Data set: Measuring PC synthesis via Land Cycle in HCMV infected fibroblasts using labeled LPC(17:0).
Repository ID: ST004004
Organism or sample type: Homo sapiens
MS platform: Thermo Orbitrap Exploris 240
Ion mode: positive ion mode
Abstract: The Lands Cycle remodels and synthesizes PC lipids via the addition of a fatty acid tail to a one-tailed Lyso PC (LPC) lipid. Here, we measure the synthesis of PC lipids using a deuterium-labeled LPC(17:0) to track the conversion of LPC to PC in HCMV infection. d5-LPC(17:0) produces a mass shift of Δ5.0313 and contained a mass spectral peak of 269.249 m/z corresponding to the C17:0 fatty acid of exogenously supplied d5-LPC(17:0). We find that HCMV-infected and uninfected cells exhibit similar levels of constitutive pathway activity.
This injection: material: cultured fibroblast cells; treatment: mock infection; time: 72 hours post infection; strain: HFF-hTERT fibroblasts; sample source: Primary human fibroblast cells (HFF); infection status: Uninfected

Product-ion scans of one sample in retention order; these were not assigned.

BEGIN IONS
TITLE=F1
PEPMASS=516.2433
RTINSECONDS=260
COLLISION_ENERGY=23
516.243 999
387.847 25
357.694 21
321.362 24
228.975 29
228.962 49
202.089 46
139.141 19
72.069 20
END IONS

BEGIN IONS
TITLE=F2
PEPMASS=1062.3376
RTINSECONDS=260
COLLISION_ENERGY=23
983.195 999
628.182 518
474.198 562
320.099 618
268.785 532
234.195 503
228.961 568
160.823 560
154.166 474
END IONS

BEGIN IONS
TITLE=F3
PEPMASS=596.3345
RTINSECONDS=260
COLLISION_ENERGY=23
596.335 124
206.058 52
202.089 68
184.073 999
64.911 37
END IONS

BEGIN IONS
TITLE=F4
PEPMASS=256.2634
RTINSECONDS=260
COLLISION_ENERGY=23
256.263 999
END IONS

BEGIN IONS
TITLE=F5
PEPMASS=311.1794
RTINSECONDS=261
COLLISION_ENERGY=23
311.181 568
304.926 488
202.089 999
92.929 444
END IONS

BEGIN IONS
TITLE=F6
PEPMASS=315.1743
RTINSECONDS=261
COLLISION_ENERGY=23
228.968 999
100.067 608
END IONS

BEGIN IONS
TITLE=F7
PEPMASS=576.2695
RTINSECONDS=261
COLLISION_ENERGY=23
576.266 804
533.227 999
487.223 101
435.250 477
413.267 89
193.050 196
164.008 385
149.023 65
120.966 66
78.974 54
END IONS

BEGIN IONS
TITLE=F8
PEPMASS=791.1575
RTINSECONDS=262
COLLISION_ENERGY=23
791.157 999
228.965 5
END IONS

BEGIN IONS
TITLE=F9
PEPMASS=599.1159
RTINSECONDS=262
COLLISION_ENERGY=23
599.115 999
584.745 12
576.059 9
553.883 11
553.249 16
543.192 12
195.147 10
184.074 10
127.947 10
97.871 10
END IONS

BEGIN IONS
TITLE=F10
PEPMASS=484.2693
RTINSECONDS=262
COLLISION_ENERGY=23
484.274 999
476.686 98
464.278 101
228.975 135
228.962 267
202.089 160
148.885 85
101.084 106
87.891 91
61.900 92
END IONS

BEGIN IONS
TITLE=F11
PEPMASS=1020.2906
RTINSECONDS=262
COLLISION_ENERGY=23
1003.264 999
839.130 46
659.874 47
625.118 49
454.341 45
385.092 112
323.693 54
202.089 90
193.050 86
178.010 48
END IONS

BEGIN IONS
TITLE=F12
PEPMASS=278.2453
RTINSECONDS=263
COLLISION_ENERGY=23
278.245 999
207.070 196
185.596 223
174.626 220
77.816 217
74.367 265
67.342 221
61.529 212
END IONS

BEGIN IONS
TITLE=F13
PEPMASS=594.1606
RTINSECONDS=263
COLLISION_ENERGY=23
577.134 828
535.244 308
251.206 77
228.964 126
184.073 999
68.078 67
END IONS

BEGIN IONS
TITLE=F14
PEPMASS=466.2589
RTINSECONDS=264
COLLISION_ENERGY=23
436.447 484
412.728 513
358.692 463
350.065 480
275.759 444
228.969 999
112.110 457
110.048 483
104.121 489
END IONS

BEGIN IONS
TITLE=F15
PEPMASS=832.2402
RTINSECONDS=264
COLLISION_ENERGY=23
815.215 86
429.087 159
422.236 81
415.037 103
355.070 999
299.062 282
281.051 109
239.095 165
221.084 154
202.089 88
END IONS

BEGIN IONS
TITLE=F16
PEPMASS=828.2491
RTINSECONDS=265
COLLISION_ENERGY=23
811.222 999
725.148 49
235.097 54
202.078 168
193.050 134
149.024 53
END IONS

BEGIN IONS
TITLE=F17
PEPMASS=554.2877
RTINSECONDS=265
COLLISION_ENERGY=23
511.234 85
413.269 999
228.970 66
202.078 416
155.981 57
103.039 59
END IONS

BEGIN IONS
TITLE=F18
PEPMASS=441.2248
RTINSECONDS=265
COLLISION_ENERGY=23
441.224 999
424.308 16
418.358 16
417.862 15
202.114 14
202.078 79
104.132 14
83.902 14
78.895 13
71.021 16
END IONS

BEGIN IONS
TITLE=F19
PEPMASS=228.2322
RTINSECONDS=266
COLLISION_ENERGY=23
228.232 999
202.078 22
END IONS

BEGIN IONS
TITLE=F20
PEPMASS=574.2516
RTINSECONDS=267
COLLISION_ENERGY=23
574.251 999
531.207 14
528.244 98
506.262 28
463.221 85
228.966 45
186.078 13
185.077 17
184.073 54
112.071 11
END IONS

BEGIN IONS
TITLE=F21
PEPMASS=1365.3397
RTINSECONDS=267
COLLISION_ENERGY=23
1348.312 999
1347.304 118
772.184 65
771.182 98
770.178 75
578.138 92
387.096 59
386.095 87
385.092 105
193.049 183
END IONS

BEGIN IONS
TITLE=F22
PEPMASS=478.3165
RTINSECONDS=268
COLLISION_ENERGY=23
358.904 449
228.962 999
192.211 508
END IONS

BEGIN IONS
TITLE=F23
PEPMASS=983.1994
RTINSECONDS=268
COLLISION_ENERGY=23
983.199 999
END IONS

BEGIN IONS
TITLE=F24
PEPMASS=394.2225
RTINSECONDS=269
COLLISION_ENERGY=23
372.979 462
311.768 443
302.007 469
255.219 617
228.961 619
202.066 999
186.020 525
98.940 466
88.978 488
85.980 476
END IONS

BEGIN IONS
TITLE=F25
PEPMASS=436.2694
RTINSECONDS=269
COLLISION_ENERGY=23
307.356 615
228.971 999
228.958 767
167.170 599
79.099 478
END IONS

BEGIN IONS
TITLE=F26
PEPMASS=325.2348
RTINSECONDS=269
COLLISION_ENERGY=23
325.235 999
178.856 28
69.995 24
END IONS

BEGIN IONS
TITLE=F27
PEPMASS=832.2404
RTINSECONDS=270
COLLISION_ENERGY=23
637.936 148
636.738 146
356.070 717
355.070 999
317.858 145
300.063 179
299.062 277
281.050 218
221.084 281
135.093 149
END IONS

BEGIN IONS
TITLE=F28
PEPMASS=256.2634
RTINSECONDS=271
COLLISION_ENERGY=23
256.263 999
END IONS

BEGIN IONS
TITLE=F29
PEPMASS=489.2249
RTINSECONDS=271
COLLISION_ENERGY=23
489.225 999
400.985 51
363.839 26
259.810 25
252.165 34
202.089 53
167.912 27
111.943 29
62.059 27
END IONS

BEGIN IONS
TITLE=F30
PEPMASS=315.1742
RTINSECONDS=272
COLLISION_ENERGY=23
228.962 994
222.248 999
76.073 918
72.929 937
50.976 951
END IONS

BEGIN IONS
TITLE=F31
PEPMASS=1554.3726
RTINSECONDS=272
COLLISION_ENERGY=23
1538.348 999
962.221 146
961.213 117
770.178 120
769.176 98
578.137 75
577.133 146
386.094 60
385.092 218
193.049 237
END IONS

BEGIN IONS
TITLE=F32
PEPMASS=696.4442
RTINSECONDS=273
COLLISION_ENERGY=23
662.436 361
647.412 76
535.328 67
230.191 55
184.073 999
143.106 57
79.094 55
END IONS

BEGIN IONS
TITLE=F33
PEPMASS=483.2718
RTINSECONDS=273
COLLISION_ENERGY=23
358.720 780
337.981 778
327.203 941
283.772 882
172.134 763
133.086 940
125.116 737
117.139 784
116.150 666
89.060 999
END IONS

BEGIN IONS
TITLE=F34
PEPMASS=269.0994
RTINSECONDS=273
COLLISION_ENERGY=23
269.099 999
END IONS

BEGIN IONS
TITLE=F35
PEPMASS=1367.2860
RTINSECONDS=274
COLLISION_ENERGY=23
1367.285 999
1350.314 7
END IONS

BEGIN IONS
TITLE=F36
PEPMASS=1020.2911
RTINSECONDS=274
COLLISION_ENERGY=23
1004.268 66
1003.265 999
427.139 58
385.092 82
193.050 147
END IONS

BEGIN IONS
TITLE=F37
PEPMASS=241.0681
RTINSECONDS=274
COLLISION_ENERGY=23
241.068 999
110.898 80
106.071 81
74.931 71
52.945 71
END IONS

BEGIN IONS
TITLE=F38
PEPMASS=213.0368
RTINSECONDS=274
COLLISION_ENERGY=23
213.037 999
203.766 700
108.120 878
95.885 658
70.053 696
END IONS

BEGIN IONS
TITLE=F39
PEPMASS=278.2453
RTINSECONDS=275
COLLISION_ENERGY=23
278.246 999
220.920 108
137.992 117
END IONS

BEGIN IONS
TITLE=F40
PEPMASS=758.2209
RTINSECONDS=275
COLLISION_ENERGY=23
503.107 615
429.088 672
415.036 408
359.028 344
355.070 495
341.018 177
299.062 999
281.051 390
239.095 140
221.084 247
END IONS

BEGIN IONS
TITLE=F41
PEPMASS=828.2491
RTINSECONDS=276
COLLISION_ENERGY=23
811.221 999
235.096 62
193.050 80
149.023 43
END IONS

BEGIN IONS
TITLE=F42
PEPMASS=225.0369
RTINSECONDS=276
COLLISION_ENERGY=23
202.066 999
END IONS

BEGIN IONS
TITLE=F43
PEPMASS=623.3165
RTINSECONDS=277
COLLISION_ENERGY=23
623.316 999
443.254 171
357.058 31
341.305 34
283.018 88
273.194 22
265.007 39
203.053 27
185.077 75
184.073 553
END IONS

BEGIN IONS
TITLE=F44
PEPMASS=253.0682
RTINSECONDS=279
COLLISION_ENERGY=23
250.250 479
202.089 999
159.099 444
157.174 541
71.957 580
59.993 514
54.080 450
END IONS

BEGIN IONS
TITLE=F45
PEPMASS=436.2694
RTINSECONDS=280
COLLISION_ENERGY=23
365.298 656
338.681 670
228.962 999
164.922 740
80.046 655
67.910 777
55.964 837
END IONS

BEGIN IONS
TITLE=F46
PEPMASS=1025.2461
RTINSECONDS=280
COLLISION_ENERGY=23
1025.247 999
933.979 9
666.848 8
619.928 8
555.721 8
298.110 8
203.805 7
202.078 57
164.899 7
133.086 9
END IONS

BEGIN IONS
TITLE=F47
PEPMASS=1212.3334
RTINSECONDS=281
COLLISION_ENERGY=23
1196.314 65
1195.307 999
1109.230 41
972.788 40
619.180 76
577.134 90
427.139 72
385.091 147
202.078 188
193.050 144
END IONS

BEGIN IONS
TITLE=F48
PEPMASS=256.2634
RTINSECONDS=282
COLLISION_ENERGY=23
256.263 999
202.078 6
END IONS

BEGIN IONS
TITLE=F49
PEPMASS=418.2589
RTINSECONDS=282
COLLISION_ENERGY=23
361.690 999
312.706 830
228.970 950
171.187 860
127.904 783
116.870 823
END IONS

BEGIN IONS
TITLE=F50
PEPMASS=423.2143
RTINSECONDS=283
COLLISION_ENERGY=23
423.214 999
360.888 21
228.964 27
157.156 22
134.866 20
126.844 21
106.930 22
79.025 20
57.920 21
51.057 20
END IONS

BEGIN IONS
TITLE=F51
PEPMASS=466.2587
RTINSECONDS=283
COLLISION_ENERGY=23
435.399 514
399.683 497
387.409 533
291.764 502
202.066 999
164.853 468
102.088 509
85.119 525
63.995 492
END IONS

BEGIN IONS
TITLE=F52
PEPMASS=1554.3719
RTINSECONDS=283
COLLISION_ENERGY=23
1538.348 103
1537.345 999
961.218 209
769.171 170
577.133 166
385.091 207
385.061 33
193.050 207
END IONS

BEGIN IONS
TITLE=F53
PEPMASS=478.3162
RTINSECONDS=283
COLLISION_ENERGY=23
464.886 850
413.747 999
281.703 781
228.970 801
228.958 763
187.983 828
104.891 771
89.981 804
88.010 749
END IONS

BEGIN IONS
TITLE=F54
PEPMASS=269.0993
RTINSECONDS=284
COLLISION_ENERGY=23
269.099 999
END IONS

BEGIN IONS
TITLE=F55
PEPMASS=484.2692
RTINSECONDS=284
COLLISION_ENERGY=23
484.274 999
363.389 117
228.965 142
162.872 86
158.177 98
135.847 92
70.967 90
END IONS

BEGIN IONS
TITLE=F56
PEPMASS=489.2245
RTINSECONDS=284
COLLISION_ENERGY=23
489.225 999
418.997 23
406.665 24
385.202 22
364.406 25
260.152 27
178.866 22
END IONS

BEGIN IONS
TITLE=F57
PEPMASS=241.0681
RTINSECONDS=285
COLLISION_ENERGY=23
241.068 999
231.292 101
229.929 112
200.156 85
61.931 95
58.962 95
55.911 88
52.002 93
END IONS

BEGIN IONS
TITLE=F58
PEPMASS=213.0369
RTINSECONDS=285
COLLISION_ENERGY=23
168.959 999
85.863 995
END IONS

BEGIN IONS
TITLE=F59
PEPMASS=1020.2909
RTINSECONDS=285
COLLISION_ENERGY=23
1003.264 999
917.192 53
427.139 46
385.093 121
235.097 45
193.049 126
END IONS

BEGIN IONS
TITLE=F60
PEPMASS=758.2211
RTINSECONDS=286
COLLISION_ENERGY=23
503.107 492
429.089 568
415.037 458
359.028 357
355.070 478
299.061 999
281.051 271
239.095 185
221.084 106
149.045 109
END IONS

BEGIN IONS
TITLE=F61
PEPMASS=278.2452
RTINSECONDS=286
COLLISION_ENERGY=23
278.245 999
262.963 85
228.966 308
202.089 202
158.955 89
106.006 99
END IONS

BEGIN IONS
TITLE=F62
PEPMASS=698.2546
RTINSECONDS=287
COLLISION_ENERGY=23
683.457 53
664.456 244
369.121 75
285.839 59
253.318 59
249.218 56
228.966 107
222.091 54
221.085 80
184.073 999
END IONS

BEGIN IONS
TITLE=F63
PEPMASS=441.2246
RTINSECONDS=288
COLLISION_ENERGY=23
441.225 999
368.755 15
287.248 15
122.165 14
78.910 19
END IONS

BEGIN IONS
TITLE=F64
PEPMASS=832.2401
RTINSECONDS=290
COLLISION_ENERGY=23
429.090 170
415.035 163
359.029 86
355.070 999
299.062 304
281.052 166
239.096 83
221.085 121
202.089 144
88.978 100
END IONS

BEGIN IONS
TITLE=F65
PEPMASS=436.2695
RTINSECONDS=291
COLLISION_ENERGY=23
275.146 914
228.966 822
133.830 754
124.948 769
120.003 748
119.858 739
90.902 927
71.897 691
66.963 999
END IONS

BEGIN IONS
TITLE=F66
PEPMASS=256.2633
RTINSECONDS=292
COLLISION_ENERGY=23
256.263 999
END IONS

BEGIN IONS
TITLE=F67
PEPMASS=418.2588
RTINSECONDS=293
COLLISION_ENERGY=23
286.741 999
272.129 762
262.327 641
228.959 704
225.792 609
222.138 675
220.881 642
122.956 730
END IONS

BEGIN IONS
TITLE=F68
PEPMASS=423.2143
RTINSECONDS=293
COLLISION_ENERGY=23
423.214 999
389.071 23
280.180 22
245.792 25
223.820 22
88.978 24
60.948 26
END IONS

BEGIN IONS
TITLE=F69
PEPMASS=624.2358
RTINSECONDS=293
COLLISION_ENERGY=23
449.398 150
200.240 133
184.161 159
184.073 999
END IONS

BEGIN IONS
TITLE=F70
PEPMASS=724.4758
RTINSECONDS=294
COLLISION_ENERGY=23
690.470 368
675.444 78
647.451 53
563.359 111
329.735 37
228.963 52
184.073 999
END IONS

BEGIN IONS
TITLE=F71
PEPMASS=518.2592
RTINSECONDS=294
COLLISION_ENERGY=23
518.259 999
498.970 25
484.773 26
459.248 55
202.801 24
181.869 23
104.107 48
END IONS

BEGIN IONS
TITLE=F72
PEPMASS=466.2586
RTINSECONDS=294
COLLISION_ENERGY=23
226.800 482
221.221 472
202.089 999
73.942 455
END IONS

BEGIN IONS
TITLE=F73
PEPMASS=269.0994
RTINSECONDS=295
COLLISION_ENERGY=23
269.099 999
228.963 7
END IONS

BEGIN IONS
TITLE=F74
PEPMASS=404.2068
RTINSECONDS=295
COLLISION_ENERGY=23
333.144 512
228.971 921
202.089 999
171.881 492
141.187 484
127.050 501
END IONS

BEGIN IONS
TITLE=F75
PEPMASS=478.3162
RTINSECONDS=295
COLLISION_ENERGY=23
434.859 501
216.947 491
202.089 999
85.018 456
END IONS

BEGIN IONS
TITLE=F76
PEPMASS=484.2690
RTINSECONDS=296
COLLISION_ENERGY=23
484.274 999
467.354 96
315.382 81
295.989 78
228.966 113
203.082 85
202.078 513
185.906 90
126.128 89
END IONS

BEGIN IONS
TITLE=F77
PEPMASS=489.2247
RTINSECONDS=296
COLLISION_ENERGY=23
489.225 999
472.246 24
461.324 22
228.963 30
202.078 149
53.072 23
END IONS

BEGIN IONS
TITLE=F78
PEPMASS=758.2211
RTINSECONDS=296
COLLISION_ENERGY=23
503.107 538
429.089 517
415.037 476
359.028 500
355.070 490
299.062 999
281.051 419
239.096 193
221.085 210
202.077 264
END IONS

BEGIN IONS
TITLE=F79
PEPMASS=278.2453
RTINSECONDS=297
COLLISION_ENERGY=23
278.245 999
228.971 99
202.078 484
122.013 98
56.055 95
55.918 95
END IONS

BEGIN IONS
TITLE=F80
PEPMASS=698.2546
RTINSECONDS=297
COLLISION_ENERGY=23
664.455 505
639.361 540
621.431 52
537.344 135
515.372 331
341.124 69
228.969 57
202.078 220
184.074 999
86.097 62
END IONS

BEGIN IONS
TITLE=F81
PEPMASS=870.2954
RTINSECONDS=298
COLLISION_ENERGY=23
853.269 999
767.193 48
249.163 31
235.097 75
193.050 34
149.023 48
END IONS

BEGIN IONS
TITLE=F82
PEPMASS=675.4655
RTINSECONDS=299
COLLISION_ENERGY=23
185.077 34
184.073 999
END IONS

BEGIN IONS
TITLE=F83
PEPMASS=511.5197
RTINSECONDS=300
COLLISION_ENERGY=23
426.806 501
253.967 531
219.914 510
210.821 472
202.089 994
184.074 999
END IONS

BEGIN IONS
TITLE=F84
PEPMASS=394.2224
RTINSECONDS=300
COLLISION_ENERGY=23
230.234 616
228.972 999
228.960 545
202.089 959
185.115 478
168.125 610
77.048 560
52.074 540
50.961 687
END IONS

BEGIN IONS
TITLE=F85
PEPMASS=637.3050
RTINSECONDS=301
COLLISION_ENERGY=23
637.304 759
581.242 999
525.180 108
END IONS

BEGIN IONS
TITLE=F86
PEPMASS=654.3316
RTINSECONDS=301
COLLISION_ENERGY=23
622.408 564
258.734 196
228.972 217
184.073 999
130.152 187
104.862 175
END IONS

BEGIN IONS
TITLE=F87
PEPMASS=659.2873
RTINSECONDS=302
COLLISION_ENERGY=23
659.286 999
490.417 6
484.188 7
461.905 6
262.030 7
228.958 6
184.073 10
177.112 8
133.086 6
70.056 6
END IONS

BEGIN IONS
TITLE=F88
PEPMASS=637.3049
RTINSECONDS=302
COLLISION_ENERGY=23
583.248 999
582.246 268
527.184 73
526.182 41
184.073 36
END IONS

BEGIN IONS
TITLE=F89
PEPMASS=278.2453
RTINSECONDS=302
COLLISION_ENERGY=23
237.265 872
149.023 821
123.144 898
85.705 713
65.481 999
54.404 760
END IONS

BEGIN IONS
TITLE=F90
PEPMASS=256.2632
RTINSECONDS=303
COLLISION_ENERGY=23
256.263 999
END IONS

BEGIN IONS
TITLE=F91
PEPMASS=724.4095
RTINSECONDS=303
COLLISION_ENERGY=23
690.471 440
675.445 99
665.061 54
637.342 104
576.369 55
563.358 132
228.966 66
184.073 999
88.112 437
84.109 49
END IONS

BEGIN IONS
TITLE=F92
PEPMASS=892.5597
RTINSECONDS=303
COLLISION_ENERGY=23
748.088 32
638.307 60
637.304 999
581.242 442
525.183 43
404.957 33
202.089 55
184.074 42
166.999 34
END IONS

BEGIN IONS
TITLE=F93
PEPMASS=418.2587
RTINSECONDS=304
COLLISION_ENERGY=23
363.171 999
118.992 688
88.978 749
65.056 713
END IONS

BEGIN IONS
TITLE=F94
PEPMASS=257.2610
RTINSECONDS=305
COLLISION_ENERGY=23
257.267 999
256.263 11
END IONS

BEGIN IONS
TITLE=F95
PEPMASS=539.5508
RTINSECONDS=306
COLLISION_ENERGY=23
202.089 999
87.910 459
79.067 497
END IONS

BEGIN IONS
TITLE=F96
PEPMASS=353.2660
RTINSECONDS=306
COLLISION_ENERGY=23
353.266 999
END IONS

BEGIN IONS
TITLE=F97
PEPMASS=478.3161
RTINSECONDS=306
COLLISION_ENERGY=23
442.937 570
415.338 478
311.200 501
228.968 792
214.893 454
202.089 999
140.815 446
95.073 443
END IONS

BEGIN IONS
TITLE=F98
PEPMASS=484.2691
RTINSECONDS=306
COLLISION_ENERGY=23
484.274 999
467.360 122
418.365 128
363.765 109
343.722 114
228.972 113
223.170 145
198.057 102
END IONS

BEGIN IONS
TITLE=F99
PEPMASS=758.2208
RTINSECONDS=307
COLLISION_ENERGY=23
503.107 777
429.089 854
415.036 563
359.029 487
355.070 600
341.018 183
299.062 999
281.051 521
184.074 237
149.045 178
END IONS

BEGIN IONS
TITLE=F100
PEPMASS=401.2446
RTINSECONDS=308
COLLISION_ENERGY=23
401.245 999
239.237 11
211.047 9
145.047 11
105.112 8
END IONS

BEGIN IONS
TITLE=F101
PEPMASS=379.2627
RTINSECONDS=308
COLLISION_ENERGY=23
379.262 999
357.395 16
273.991 15
273.069 14
202.066 26
199.168 13
113.860 15
111.102 13
END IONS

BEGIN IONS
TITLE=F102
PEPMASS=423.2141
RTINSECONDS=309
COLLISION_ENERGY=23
423.214 999
380.748 19
347.701 21
320.918 17
202.066 42
190.791 19
133.168 17
108.065 17
51.930 16
END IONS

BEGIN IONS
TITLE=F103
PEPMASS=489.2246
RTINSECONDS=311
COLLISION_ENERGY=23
489.225 999
483.660 22
433.246 24
401.244 24
400.984 26
335.911 20
219.124 22
217.021 19
198.866 21
88.978 90
END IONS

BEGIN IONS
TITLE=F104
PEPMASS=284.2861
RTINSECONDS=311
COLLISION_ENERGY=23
284.294 999
END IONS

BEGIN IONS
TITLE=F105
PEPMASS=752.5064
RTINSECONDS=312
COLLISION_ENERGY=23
718.501 352
675.485 175
329.172 68
228.971 75
218.192 58
204.188 57
184.073 999
144.951 53
80.948 76
END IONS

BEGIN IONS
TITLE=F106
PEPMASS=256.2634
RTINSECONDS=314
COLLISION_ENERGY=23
256.263 999
END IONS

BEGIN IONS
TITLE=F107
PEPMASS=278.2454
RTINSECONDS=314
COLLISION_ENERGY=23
278.245 999
245.145 70
233.148 84
228.965 120
202.066 175
141.871 73
102.026 82
69.943 74
50.963 78
END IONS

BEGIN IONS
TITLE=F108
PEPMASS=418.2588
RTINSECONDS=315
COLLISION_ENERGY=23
344.805 334
323.324 323
312.319 388
266.284 369
249.946 417
228.966 999
218.923 332
END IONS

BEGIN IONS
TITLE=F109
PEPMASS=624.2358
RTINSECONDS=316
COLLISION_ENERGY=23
480.448 237
202.090 460
184.074 999
134.938 232
105.004 227
103.142 258
102.977 232
80.905 217
END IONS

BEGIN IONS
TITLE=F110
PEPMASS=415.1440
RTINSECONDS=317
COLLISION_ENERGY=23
415.144 999
344.976 11
327.292 7
273.987 6
165.019 10
142.185 6
119.086 17
119.029 7
92.012 6
71.875 6
END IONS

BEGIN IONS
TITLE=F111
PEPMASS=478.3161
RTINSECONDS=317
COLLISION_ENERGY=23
283.756 459
228.961 501
202.089 999
179.126 525
178.037 460
116.121 469
105.099 437
101.139 450
77.000 509
END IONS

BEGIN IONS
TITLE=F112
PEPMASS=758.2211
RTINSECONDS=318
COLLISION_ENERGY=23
503.108 578
429.088 748
415.037 444
359.028 372
355.070 388
299.062 999
281.051 592
239.095 241
221.085 216
184.074 178
END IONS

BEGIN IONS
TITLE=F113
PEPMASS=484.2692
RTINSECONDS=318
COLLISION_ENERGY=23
484.275 999
467.358 119
435.269 92
428.289 165
202.089 176
179.815 83
143.043 88
133.086 103
111.031 81
89.060 160
END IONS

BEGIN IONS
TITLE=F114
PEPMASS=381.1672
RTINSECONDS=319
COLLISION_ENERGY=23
381.167 999
362.315 20
299.760 20
200.022 23
163.964 20
88.978 22
END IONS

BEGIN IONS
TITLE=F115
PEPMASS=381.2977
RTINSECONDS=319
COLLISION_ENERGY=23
381.298 999
366.295 21
270.988 21
251.200 20
251.137 20
130.165 21
128.097 18
END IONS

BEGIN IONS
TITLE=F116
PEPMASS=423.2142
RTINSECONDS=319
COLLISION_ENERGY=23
423.214 999
383.714 21
350.809 17
246.034 18
228.969 38
131.967 19
END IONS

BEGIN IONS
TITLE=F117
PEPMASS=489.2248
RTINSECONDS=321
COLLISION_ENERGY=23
489.225 999
446.274 67
445.266 25
433.250 27
419.996 21
418.994 100
400.985 80
306.950 22
228.969 33
138.131 19
END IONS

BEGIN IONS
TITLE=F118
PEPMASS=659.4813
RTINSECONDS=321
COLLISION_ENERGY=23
552.645 254
517.216 244
488.085 257
345.170 278
221.138 572
218.850 283
199.126 681
184.073 401
177.112 999
END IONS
